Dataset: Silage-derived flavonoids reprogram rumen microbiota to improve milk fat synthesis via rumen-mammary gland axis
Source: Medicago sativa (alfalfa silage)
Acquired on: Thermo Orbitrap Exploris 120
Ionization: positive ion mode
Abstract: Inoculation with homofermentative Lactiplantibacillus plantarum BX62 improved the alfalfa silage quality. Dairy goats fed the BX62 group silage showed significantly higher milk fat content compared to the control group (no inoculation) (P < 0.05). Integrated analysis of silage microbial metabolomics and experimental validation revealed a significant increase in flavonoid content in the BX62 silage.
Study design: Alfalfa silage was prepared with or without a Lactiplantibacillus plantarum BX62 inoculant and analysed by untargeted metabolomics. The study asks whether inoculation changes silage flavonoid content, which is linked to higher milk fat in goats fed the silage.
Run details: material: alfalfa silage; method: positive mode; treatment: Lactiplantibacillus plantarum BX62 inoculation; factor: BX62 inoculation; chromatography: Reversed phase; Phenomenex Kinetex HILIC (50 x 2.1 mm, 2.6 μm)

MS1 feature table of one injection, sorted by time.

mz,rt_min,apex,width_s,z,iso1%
418.3888,4.19,6.9e6,4,1,33
253.1796,4.19,6.6e6,4,1,15
375.2139,4.19,5.7e6,6,1,23
473.3623,4.19,2.5e6,6,1,30
400.2690,4.19,1.9e6,4,-,-
173.1322,4.19,1.6e6,5,-,-
207.1378,4.19,1.6e6,4,-,-
665.4025,4.19,1.4e6,3,-,-
354.2845,4.19,1.4e6,3,-,-
229.1946,4.19,1.3e6,3,-,-
352.2466,4.19,1.3e6,5,-,-
356.2792,4.20,5.0e6,4,1,29
341.2683,4.20,4.4e6,7,1,15
408.2738,4.20,2.1e6,3,-,-
363.1775,4.20,1.7e6,3,-,-
451.2667,4.20,1.5e6,5,-,-
267.1564,4.20,1.5e6,3,-,-
354.2633,4.20,7.9e6,3,1,21
103.0864,4.20,3.9e6,3,-,-
259.2052,4.20,3.8e6,4,1,22
687.3720,4.20,1.8e6,3,-,-
682.4160,4.20,1.3e6,3,-,-
351.1929,4.21,6.9e6,5,-,-
181.1220,4.21,6.3e6,4,1,12
645.4323,4.21,4.1e6,4,1,33
288.2532,4.21,1.8e6,3,-,-
472.2915,4.21,1.4e6,5,-,-
655.2761,4.21,1.4e6,3,1,51
383.2774,4.22,3.5e6,3,-,-
955.4887,4.22,2.6e6,3,1,48
1029.5259,4.22,1.8e6,4,1,63
255.1951,4.22,1.8e6,5,-,-
361.2951,4.22,1.8e6,3,-,-
199.1326,4.22,1.6e6,4,-,-
391.2452,4.22,6.7e6,6,1,22
253.1620,4.22,1.5e6,3,-,-
659.4132,4.22,1.3e6,3,1,48
377.2296,4.23,9.2e6,10,1,23
439.3568,4.23,5.3e6,3,1,34
325.2372,4.23,4.4e6,4,1,21
344.2427,4.23,3.2e6,5,-,-
365.1723,4.23,2.2e6,3,-,-
344.2783,4.23,1.3e6,4,-,-
277.1795,4.24,7.1e6,3,-,-
675.4076,4.24,5.3e6,3,1,42
347.2554,4.24,4.7e6,4,1,23
279.1564,4.24,4.6e6,5,1,16
670.4522,4.24,3.5e6,3,1,46
307.2629,4.24,2.5e6,6,1,24
201.1482,4.24,2.5e6,5,-,-
327.2165,4.24,2.4e6,4,1,18
370.2581,4.24,2.0e6,6,-,-
407.2402,4.24,2.0e6,14,-,-
257.1749,4.24,1.9e6,4,-,-
239.1640,4.24,1.5e6,5,-,-
474.3068,4.24,1.3e6,9,-,-
457.3673,4.24,7.7e6,4,1,36
515.3706,4.24,3.0e6,6,1,29
627.2810,4.25,3.4e6,3,1,44
442.3753,4.25,2.3e6,10,-,-
397.2351,4.25,1.9e6,6,-,-
444.2962,4.25,1.5e6,3,1,34
121.1221,4.25,1.3e6,73,-,-
323.2578,4.25,7.9e6,5,-,-
241.1795,4.25,5.2e6,4,1,15
286.3101,4.25,3.7e6,4,1,22
372.2740,4.25,3.4e6,7,1,25
412.3052,4.25,1.3e6,3,-,-
641.2604,4.25,1.3e6,5,1,44
351.2522,4.26,8.2e6,6,1,18
85.0758,4.26,7.7e6,2,-,-
376.3054,4.26,5.7e6,3,1,24
323.2213,4.26,5.6e6,3,1,17
261.2209,4.26,5.5e6,3,1,21
353.2084,4.26,5.1e6,3,1,19
635.4149,4.26,4.5e6,9,1,35
617.4030,4.26,4.2e6,8,1,46
444.4045,4.26,3.3e6,4,1,26
289.2522,4.26,3.2e6,5,-,-
389.2296,4.26,3.2e6,4,1,23
935.4966,4.26,2.9e6,3,1,52
345.2035,4.26,2.7e6,3,1,26
251.2003,4.26,2.4e6,4,-,-
685.3556,4.26,1.9e6,4,1,41
243.2104,4.26,1.8e6,3,-,-
941.5107,4.26,1.7e6,3,1,51
342.2621,4.26,1.5e6,3,-,-
373.1983,4.26,1.4e6,3,-,-
781.4729,4.27,3.3e6,8,1,45
599.3922,4.27,3.2e6,8,1,43
179.1428,4.27,1.9e6,4,-,-
469.3311,4.27,1.9e6,4,-,-
605.4409,4.27,1.8e6,8,1,41
663.3731,4.27,1.6e6,3,1,43
223.1690,4.27,1.6e6,8,-,-
645.3627,4.27,1.5e6,4,-,-
913.5144,4.27,1.4e6,4,1,54
309.2420,4.27,3.9e6,5,1,21
265.1774,4.27,1.5e6,3,-,-
349.2352,4.28,7.0e6,6,1,20
327.2528,4.28,2.7e6,3,-,-
357.2633,4.28,2.6e6,6,-,-
235.2054,4.28,2.3e6,3,-,-
243.1951,4.28,1.7e6,3,-,-
457.3321,4.28,1.3e6,5,-,-
523.2889,4.28,1.3e6,6,-,-
281.2108,4.29,7.6e6,3,1,17
253.2159,4.29,2.7e6,3,-,-
416.3005,4.29,2.3e6,5,1,26
402.3211,4.29,2.2e6,7,1,22
225.1846,4.29,1.8e6,3,-,-
360.3105,4.29,1.5e6,4,-,-
245.1745,4.29,1.8e6,3,-,-
217.1948,4.29,1.4e6,6,-,-
303.2316,4.30,7.8e6,6,1,22
263.2366,4.30,7.5e6,4,1,22
281.2472,4.30,7.1e6,4,1,20
293.2835,4.30,2.4e6,4,-,-
267.1564,4.30,2.3e6,3,-,-
407.3267,4.30,2.1e6,4,1,28
245.2260,4.30,1.8e6,4,-,-
345.2396,4.30,7.8e6,5,1,19
797.4677,4.30,6.0e6,6,1,45
295.1903,4.30,5.9e6,3,1,24
301.2158,4.30,2.4e6,4,-,-
289.1794,4.30,1.8e6,4,-,-
647.4518,4.30,1.4e6,4,-,-
333.1459,4.30,1.4e6,3,-,-
351.2876,4.30,1.3e6,6,-,-
338.2684,4.31,9.7e6,3,1,22
305.2473,4.31,7.6e6,11,1,22
351.1930,4.31,7.1e6,5,1,22
360.2506,4.31,4.9e6,3,1,22
423.3619,4.31,4.5e6,10,1,37
357.2033,4.31,3.6e6,3,1,26
347.1616,4.31,3.3e6,3,1,20
287.2366,4.31,2.9e6,5,1,29
344.3155,4.31,2.6e6,4,1,22
352.2469,4.31,2.5e6,3,1,23
104.8372,4.31,2.2e6,6,-,-
405.2611,4.31,1.9e6,8,1,31
438.3314,4.31,1.5e6,3,-,-
263.2003,4.32,8.4e6,4,1,18
311.2579,4.32,5.7e6,4,1,15
326.2321,4.32,4.2e6,3,1,20
293.2471,4.32,3.6e6,3,1,18
643.4177,4.32,1.8e6,3,1,40
359.2789,4.32,5.5e6,5,1,19
515.2624,4.32,1.9e6,3,1,27
377.2661,4.32,1.4e6,4,-,-
393.2610,4.33,4.3e6,11,-,-
362.2665,4.33,3.4e6,4,1,21
493.2802,4.33,3.3e6,3,1,30
382.2946,4.33,2.4e6,5,1,24
422.2892,4.33,2.1e6,11,1,27
404.2782,4.33,2.0e6,3,-,-
435.2896,4.33,1.8e6,7,-,-
455.2404,4.33,1.3e6,4,-,-
450.2848,4.33,1.3e6,3,-,-
195.1377,4.34,3.8e6,16,-,-
452.3012,4.34,2.4e6,3,1,36
457.2561,4.34,2.4e6,3,1,28
388.3053,4.34,1.9e6,5,-,-
440.3580,4.34,1.8e6,3,-,-
417.2627,4.34,1.8e6,3,-,-
312.3258,4.34,1.6e6,7,-,-
445.3135,4.34,1.5e6,3,-,-
435.2734,4.34,2.8e6,6,1,28
255.1952,4.34,1.9e6,5,-,-
346.2584,4.34,1.8e6,4,-,-
1045.5590,4.34,1.7e6,6,1,62
342.3728,4.35,5.3e6,5,1,25
259.1901,4.35,2.3e6,3,-,-
281.1722,4.35,2.2e6,3,-,-
253.1796,4.35,2.2e6,4,-,-
641.2968,4.35,2.2e6,3,1,47
361.2949,4.35,1.8e6,4,-,-
207.1377,4.35,1.4e6,4,-,-
301.2371,4.35,1.3e6,3,-,-
294.2423,4.35,2.9e6,8,1,19
446.2881,4.35,2.2e6,5,1,27
424.3057,4.35,1.9e6,5,1,35
424.2516,4.35,1.3e6,4,-,-
448.3035,4.36,4.5e6,3,1,28
273.2211,4.36,1.4e6,3,-,-
394.2622,4.36,1.2e6,7,-,-
425.3778,4.37,6.9e6,3,1,34
358.2951,4.37,5.3e6,4,1,23
318.2402,4.37,3.5e6,4,1,18
370.3313,4.37,3.2e6,4,1,24
265.2160,4.37,2.8e6,3,1,16
393.3115,4.37,1.9e6,3,-,-
379.2244,4.37,1.4e6,6,-,-
215.1639,4.37,6.4e6,3,1,15
384.3106,4.37,2.4e6,4,1,23
458.3124,4.38,3.7e6,3,1,29
325.2374,4.38,2.8e6,7,-,-
353.2681,4.38,2.5e6,7,-,-
249.2210,4.38,1.5e6,4,-,-
211.1326,4.38,1.5e6,3,-,-
292.1988,4.39,2.7e6,4,-,-
279.2509,4.39,2.3e6,4,-,-
423.2721,4.39,1.7e6,9,-,-
313.1773,4.39,1.6e6,4,-,-
373.2525,4.39,1.5e6,3,1,35
323.2216,4.39,7.4e6,3,-,-
363.2141,4.39,5.9e6,3,1,22
334.2364,4.39,2.1e6,5,1,29
391.2629,4.39,1.9e6,6,1,26
341.2322,4.39,1.7e6,3,-,-
358.2577,4.39,1.7e6,3,-,-
267.2679,4.39,1.5e6,4,-,-
655.3124,4.39,1.3e6,3,1,39
103.0864,4.40,3.3e6,2,-,-
87.0915,4.40,1.5e6,4,-,-
386.2901,4.40,1.3e6,3,-,-
313.2372,4.40,8.8e6,3,1,19
421.2559,4.40,6.5e6,6,1,25
661.4272,4.40,1.5e6,10,-,-
285.2059,4.40,1.5e6,4,-,-
378.2627,4.40,1.3e6,6,-,-
327.2318,4.41,5.1e6,3,1,28
368.2786,4.41,2.5e6,6,-,-
324.2619,4.41,2.4e6,4,-,-
326.2315,4.41,2.4e6,3,-,-
314.2685,4.41,1.5e6,4,-,-
364.2543,4.42,2.8e6,6,-,-
458.2903,4.42,1.4e6,5,-,-
281.2473,4.42,9.5e6,3,1,19
263.2368,4.42,9.3e6,3,1,20
299.2578,4.42,8.7e6,3,1,20
341.2684,4.42,7.2e6,4,-,-
249.1847,4.42,5.9e6,3,1,17
416.2899,4.42,4.7e6,3,1,26
267.1952,4.42,3.9e6,5,1,20
245.2262,4.42,2.1e6,3,-,-
863.5122,4.42,1.6e6,4,1,50
355.2246,4.42,1.3e6,3,-,-
289.2160,4.43,9.2e6,3,1,18
235.1690,4.43,7.0e6,4,1,16
363.1929,4.43,3.5e6,3,1,20
370.2950,4.43,3.5e6,4,1,26
460.3062,4.43,1.5e6,4,-,-
551.2651,4.44,1.6e6,3,1,40
480.2722,4.44,1.4e6,5,-,-
631.4560,4.44,1.3e6,2,-,-
375.2140,4.44,5.8e6,4,1,25
327.2526,4.44,4.3e6,5,-,-
625.4077,4.44,2.9e6,2,1,38
290.2110,4.44,2.8e6,7,-,-
450.3201,4.44,2.0e6,4,1,36
455.2767,4.44,1.9e6,4,1,28
425.2888,4.44,1.6e6,5,-,-
481.3730,4.44,1.6e6,3,-,-
185.1322,4.44,1.5e6,4,-,-
395.2403,4.44,1.4e6,3,-,-
441.3725,4.45,9.3e6,3,1,38
257.1897,4.45,9.2e6,5,1,21
259.2052,4.45,6.7e6,4,1,20
193.1584,4.45,6.1e6,3,1,14
499.3759,4.45,5.8e6,3,1,29
383.2771,4.45,4.3e6,3,1,20
201.1635,4.45,4.0e6,3,1,20
498.3998,4.45,3.8e6,3,1,27
503.3553,4.45,3.3e6,3,1,28
203.1428,4.45,2.9e6,3,-,-
328.2468,4.45,2.7e6,3,1,21
349.1772,4.45,2.7e6,3,-,-
291.2315,4.45,2.5e6,4,1,19
227.1638,4.45,2.3e6,4,-,-
457.3676,4.45,2.2e6,3,1,41
221.1535,4.45,1.9e6,4,-,-
247.2056,4.45,1.8e6,5,-,-
899.5002,4.45,1.6e6,3,1,50
428.3373,4.45,1.5e6,4,1,38
239.1791,4.45,1.5e6,5,-,-
405.2243,4.45,1.4e6,4,-,-
103.0864,4.45,5.7e6,1,-,-
76.0392,4.45,3.7e6,3,-,-
655.2762,4.45,3.5e6,3,1,40
354.2624,4.45,2.3e6,5,-,-
241.1945,4.45,2.2e6,3,-,-
320.2560,4.45,1.9e6,3,-,-
446.4198,4.45,1.8e6,5,1,34
494.4201,4.45,1.6e6,2,-,-
789.4392,4.45,1.4e6,3,-,-
373.2347,4.46,8.0e6,3,1,22
571.4355,4.46,3.3e6,3,1,42
819.4495,4.47,9.5e6,4,1,50
402.3939,4.47,8.3e6,5,1,28
323.2213,4.47,7.5e6,3,1,22
333.2419,4.47,7.1e6,4,1,22
345.2035,4.47,5.5e6,3,1,17
338.2685,4.47,4.7e6,5,1,26
209.1533,4.47,3.2e6,5,-,-
99.0551,4.47,2.9e6,4,-,-
281.1722,4.47,1.4e6,3,-,-
625.2654,4.47,3.9e6,4,1,40
318.2116,4.47,3.2e6,4,-,-
305.2104,4.47,2.4e6,3,-,-
611.4664,4.47,1.5e6,2,-,-
447.2712,4.47,1.3e6,5,-,-
309.2240,4.48,4.2e6,8,1,16
569.4198,4.48,1.9e6,2,1,53
327.2318,4.49,4.5e6,3,-,-
633.4152,4.49,2.6e6,7,1,47
633.4936,4.49,1.5e6,3,1,56
293.2467,4.49,8.7e6,3,1,22
329.2684,4.49,7.3e6,3,1,17
311.2578,4.49,4.8e6,3,1,20
448.3037,4.49,2.0e6,3,1,37
429.2611,4.49,1.5e6,3,-,-
85.0758,4.50,7.3e6,2,-,-
597.3694,4.50,4.4e6,2,1,34
426.3213,4.50,2.3e6,4,1,34
611.2845,4.50,1.7e6,5,1,38
587.3429,4.51,9.0e6,2,1,30
209.1108,4.51,8.6e6,3,1,11
304.1598,4.51,2.8e6,3,-,-
195.0951,4.51,2.4e6,3,-,-
227.1214,4.51,2.3e6,3,-,-
171.0587,4.51,2.2e6,3,-,-
328.2417,4.51,2.1e6,2,-,-
395.2770,4.51,2.0e6,7,-,-
460.3280,4.51,1.9e6,3,1,32
282.1777,4.52,2.8e6,3,-,-
392.2790,4.52,1.8e6,4,-,-
314.3415,4.52,1.4e6,7,-,-
417.2787,4.53,2.0e6,10,1,28
331.2840,4.53,1.6e6,4,-,-
334.2059,4.53,1.4e6,3,-,-
301.1408,4.54,7.9e6,3,1,18
279.1589,4.54,7.7e6,3,1,17
556.4422,4.54,5.2e6,3,1,36
561.3971,4.54,3.9e6,3,1,31
149.0231,4.54,3.4e6,3,-,-
539.4150,4.54,2.6e6,3,1,33
309.2786,4.54,1.8e6,3,-,-
318.2400,4.54,4.5e6,3,1,24
313.2735,4.54,3.8e6,4,1,22
320.2564,4.54,3.0e6,3,-,-
344.2781,4.54,2.8e6,4,1,28
400.3055,4.54,2.1e6,7,1,27
359.2790,4.54,1.9e6,4,-,-
399.2511,4.54,1.3e6,3,-,-
376.2842,4.55,6.2e6,4,1,26
1091.5389,4.55,2.4e6,6,1,64
243.2104,4.55,1.6e6,7,-,-
263.2003,4.56,7.4e6,3,1,16
85.0758,4.56,6.5e6,1,-,-
309.2421,4.56,4.3e6,5,-,-
103.0864,4.56,3.5e6,1,-,-
336.2509,4.56,3.3e6,5,1,17
249.1847,4.56,2.2e6,3,-,-
271.2418,4.56,2.2e6,3,1,21
370.2947,4.56,2.0e6,4,-,-
615.4039,4.56,1.7e6,18,1,54
295.1899,4.56,1.7e6,5,-,-
372.2739,4.56,1.6e6,7,-,-
440.3000,4.56,1.4e6,4,-,-
199.1479,4.56,1.3e6,3,-,-
416.2765,4.56,1.3e6,4,-,-
377.2086,4.56,7.6e6,3,1,22
261.2210,4.56,6.9e6,4,1,18
551.2650,4.56,6.2e6,3,1,40
467.3479,4.56,4.5e6,3,1,28
297.2422,4.56,4.2e6,4,1,25
265.2159,4.56,3.1e6,4,1,19
442.3159,4.56,2.5e6,3,1,34
470.3477,4.56,2.5e6,3,1,43
277.1798,4.56,2.5e6,3,-,-
347.2577,4.56,2.5e6,7,1,23
172.1329,4.56,2.4e6,4,-,-
217.1584,4.56,2.3e6,3,-,-
201.1483,4.56,2.1e6,4,-,-
355.2841,4.56,1.9e6,6,-,-
454.3164,4.56,1.8e6,3,1,48
383.2787,4.56,1.8e6,5,-,-
350.2384,4.56,1.7e6,4,-,-
239.1791,4.56,1.7e6,3,-,-
278.1877,4.56,1.4e6,2,-,-
109.1009,4.56,1.3e6,4,-,-
223.1689,4.56,1.3e6,5,-,-
463.2953,4.56,1.3e6,3,-,-
492.3158,4.56,1.3e6,4,-,-
377.2660,4.57,8.1e6,4,1,22
227.1639,4.57,5.1e6,3,1,15
181.1220,4.57,4.9e6,9,-,-
419.2401,4.57,4.8e6,3,1,26
241.1795,4.57,4.2e6,3,-,-
658.5099,4.57,1.8e6,3,1,36
414.2846,4.57,1.7e6,3,-,-
428.3002,4.57,1.5e6,4,1,41
456.3327,4.57,1.4e6,4,-,-
397.2944,4.57,2.2e6,7,-,-
383.2572,4.57,1.5e6,6,-,-
325.2371,4.58,6.4e6,3,1,19
428.3374,4.58,1.3e6,6,1,44
655.4554,4.58,1.3e6,3,-,-
406.2653,4.58,1.2e6,5,-,-
